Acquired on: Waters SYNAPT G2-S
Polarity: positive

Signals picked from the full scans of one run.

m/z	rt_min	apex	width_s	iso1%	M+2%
873.260	20.86	5.0e2	33	75	-
366.410	20.86	4.7e2	42	-	-
111.092	20.87	8.3e2	45	-	-
985.270	20.87	5.8e2	37	-	-
909.267	20.90	8.6e2	8	-	-
488.509	20.96	6.6e2	31	-	-
91.054	20.96	5.1e2	8	-	-
139.987	21.00	4.7e2	10	-	-
243.287	21.03	5.3e2	12	-	-
341.017	21.03	4.9e2	33	38	-
422.470	21.04	5.8e2	4	34	-
837.236	21.04	5.3e2	8	-	-
154.088	21.05	4.8e2	15	-	-
1059.277	21.05	4.5e2	18	59	-
215.256	21.06	6.8e2	5	-	-
710.203	21.06	6.3e2	32	-	-
689.196	21.06	5.2e2	59	-	-
158.012	21.06	4.8e2	46	-	-
253.118	21.06	7.3e2	11	-	-
763.219	21.06	5.7e2	9	-	-
80.948	21.06	5.0e2	58	-	-
948.282	21.06	4.8e2	34	-	-
1059.294	21.06	4.6e2	10	-	-
753.237	21.07	5.8e2	18	-	-
280.097	21.12	5.2e2	11	-	-
542.564	21.17	7.6e2	35	-	-
422.467	21.21	5.5e2	4	-	-
163.042	21.22	4.8e2	13	-	-
836.234	21.23	9.3e2	32	-	-
947.283	21.23	6.2e2	5	-	-
333.030	21.23	4.5e2	41	-	-
332.982	21.24	5.6e2	41	-	-
614.183	21.24	4.5e2	24	-	-
333.009	21.27	5.0e2	8	-	-
74.931	21.27	7.6e2	86	-	-
614.173	21.29	5.5e2	7	-	-
1058.300	21.34	7.5e2	11	-	-
429.089	21.34	5.2e2	28	-	-
243.288	21.39	4.6e2	11	-	-
1058.281	21.40	7.8e2	9	-	-
133.929	21.40	4.9e2	22	-	-
983.259	21.40	9.3e2	4	-	-
202.182	21.40	4.6e2	10	-	-
947.282	21.46	5.3e2	21	-	-
763.212	21.47	5.5e2	7	-	-
333.055	21.47	4.9e2	3	-	-
346.312	21.50	7.5e2	8	-	-
269.097	21.50	5.5e2	10	-	-
614.177	21.50	5.3e2	11	-	-
366.406	21.50	5.1e2	15	-	-
515.233	21.50	8.5e2	7	-	-
503.106	21.50	6.3e2	23	-	-
332.303	21.50	6.0e2	8	-	-
400.664	21.50	4.6e2	10	-	-
98.962	21.50	9.4e2	12	-	-
131.930	21.50	8.7e2	18	-	-
364.321	21.50	6.1e2	14	-	-
159.970	21.50	5.8e2	14	-	-
1132.296	21.50	5.8e2	10	-	-
376.356	21.50	4.5e2	43	-	-
948.290	21.51	4.6e2	11	-	-
111.985	21.51	4.6e2	11	-	-
333.026	21.59	4.9e2	13	66	-
911.251	21.61	4.8e2	54	-	-
551.633	21.62	8.3e2	13	-	-
253.118	21.62	5.3e2	34	-	-
538.155	21.67	5.2e2	6	50	-
422.476	21.69	4.5e2	11	-	-
613.184	21.72	8.4e2	11	-	-
158.013	21.72	6.6e2	12	-	-
340.709	21.72	5.2e2	38	-	-
1058.287	21.77	7.7e2	18	-	-
516.244	21.77	6.7e2	16	-	-
571.600	21.79	5.4e2	13	-	-
332.963	21.80	5.5e2	12	-	-
429.088	21.81	4.8e2	15	-	-
256.964	21.82	8.9e2	79	-	-
341.017	21.82	5.0e2	20	-	-
614.181	21.85	5.3e2	12	-	-
181.108	21.85	4.9e2	26	-	-
346.131	21.86	4.6e2	16	-	-
551.631	21.90	8.3e2	37	-	-
332.920	21.92	4.6e2	13	-	-
74.931	21.93	7.9e2	42	-	-
688.203	21.93	6.4e2	7	-	-
710.200	21.93	6.4e2	25	-	-
226.105	21.93	6.2e2	5	-	-
376.356	21.93	5.6e2	8	-	-
949.276	21.94	5.7e2	12	-	-
943.301	21.94	4.9e2	12	-	-
114.948	21.99	7.4e2	6	-	-
332.951	22.02	5.4e2	11	-	-
285.328	22.02	4.9e2	6	-	-
364.319	22.02	7.4e2	10	-	-
232.918	22.02	4.7e2	9	-	-
269.099	22.04	7.4e2	43	-	-
332.303	22.07	5.4e2	7	-	-
346.131	22.09	5.4e2	19	-	-
111.092	22.09	6.7e2	7	-	-
1059.286	22.10	5.0e2	8	-	-
1132.316	22.11	5.7e2	11	-	-
346.347	22.11	4.9e2	15	-	-
766.264	22.11	4.9e2	4	-	-
836.245	22.22	5.2e2	7	-	-
332.600	22.26	4.5e2	8	-	-
542.565	22.27	7.1e2	13	-	-
517.244	22.27	5.2e2	12	-	-
1058.290	22.31	9.2e2	26	-	-
488.508	22.31	6.0e2	29	-	-
528.512	22.31	4.5e2	12	-	-
170.129	22.32	4.9e2	12	-	-
763.215	22.32	4.8e2	8	-	-
985.272	22.33	7.8e2	15	-	-
332.981	22.33	6.5e2	11	-	-
215.257	22.33	5.5e2	20	-	-
753.240	22.33	5.2e2	20	-	-
232.919	22.33	4.7e2	16	-	-
910.246	22.33	8.2e2	13	-	-
837.233	22.33	4.7e2	11	-	-
873.267	22.37	5.8e2	4	-	-
117.955	22.38	6.9e2	9	-	-
114.948	22.39	5.3e2	10	-	-
538.168	22.48	6.0e2	9	-	-
430.441	22.50	4.7e2	10	-	-
516.235	22.53	5.1e2	4	-	-
1132.322	22.54	5.7e2	5	-	-
346.310	22.55	8.1e2	70	-	-
333.046	22.61	5.9e2	3	-	-
530.527	22.61	6.8e2	11	-	-
347.313	22.61	4.6e2	5	-	-
1128.299	22.61	8.1e2	10	-	-
352.214	22.61	5.3e2	4	-	-
766.264	22.70	4.7e2	18	-	-
429.087	22.73	6.2e2	6	-	-
332.965	22.78	5.3e2	10	-	-
346.309	22.79	7.9e2	24	-	-
202.180	22.79	6.8e2	29	-	-
333.001	22.79	5.2e2	2	-	-
875.266	22.80	5.8e2	2	-	-
181.108	22.80	5.1e2	12	-	-
985.281	22.81	4.8e2	6	-	-
376.359	22.81	4.7e2	6	-	-
337.140	22.81	4.7e2	10	-	-
984.261	22.81	4.7e2	15	-	-
74.931	22.81	6.6e2	29	-	-
131.930	22.81	6.6e2	10	-	-
542.565	22.81	5.3e2	25	-	-
332.955	22.81	4.7e2	9	-	-
1131.330	22.82	5.1e2	10	-	-
133.927	22.86	4.6e2	7	-	-
874.267	22.86	4.6e2	11	-	-
332.303	22.89	8.3e2	12	-	-
253.117	22.89	6.8e2	9	-	-
488.509	22.89	6.1e2	35	-	-
1060.290	22.89	5.0e2	8	-	-
710.196	22.89	4.7e2	7	-	-
388.393	22.92	9.3e2	33	-	-
111.092	22.98	6.6e2	13	-	-
571.599	22.99	5.4e2	15	-	-
837.231	23.01	5.1e2	16	-	-
280.096	23.02	8.8e2	8	-	-
766.268	23.03	5.4e2	8	-	-
346.346	23.08	6.1e2	12	-	-
338.164	23.08	4.7e2	8	-	-
763.218	23.08	5.5e2	13	-	-
1059.289	23.08	4.7e2	51	-	-
333.015	23.09	4.6e2	7	-	-
154.086	23.14	6.8e2	14	-	-
516.546	23.19	7.5e2	5	-	-
286.310	23.19	5.2e2	14	-	-
332.961	23.19	5.2e2	10	-	-
753.237	23.24	4.7e2	22	-	-
269.100	23.24	7.5e2	12	-	-
341.017	23.24	6.4e2	3	-	-
429.088	23.24	6.2e2	14	-	-
947.289	23.24	5.9e2	10	-	-
873.264	23.24	5.0e2	15	-	-
710.206	23.25	6.8e2	16	-	-
948.280	23.25	5.6e2	1	-	-
340.713	23.25	5.1e2	2	-	-
327.380	23.25	7.0e2	17	-	-
614.185	23.25	5.6e2	3	-	-
128.119	23.25	5.4e2	7	-	-
389.396	23.26	4.8e2	4	-	-
488.505	23.26	5.0e2	16	-	-
614.178	23.35	4.8e2	16	-	-
333.062	23.36	6.0e2	5	-	-
522.598	23.38	5.4e2	10	-	-
1132.296	23.41	4.7e2	8	-	-
333.040	23.41	4.5e2	5	-	-
332.949	23.41	4.6e2	11	-	-
985.257	23.41	4.6e2	9	-	-
949.282	23.42	5.4e2	8	-	-
551.630	23.43	9.0e2	14	-	-
183.193	23.43	6.4e2	7	-	-
269.302	23.43	4.6e2	16	-	-
332.945	23.43	4.5e2	6	-	-
1131.323	23.43	7.7e2	5	-	-
912.247	23.43	4.8e2	4	-	-
571.597	23.46	5.0e2	3	-	-
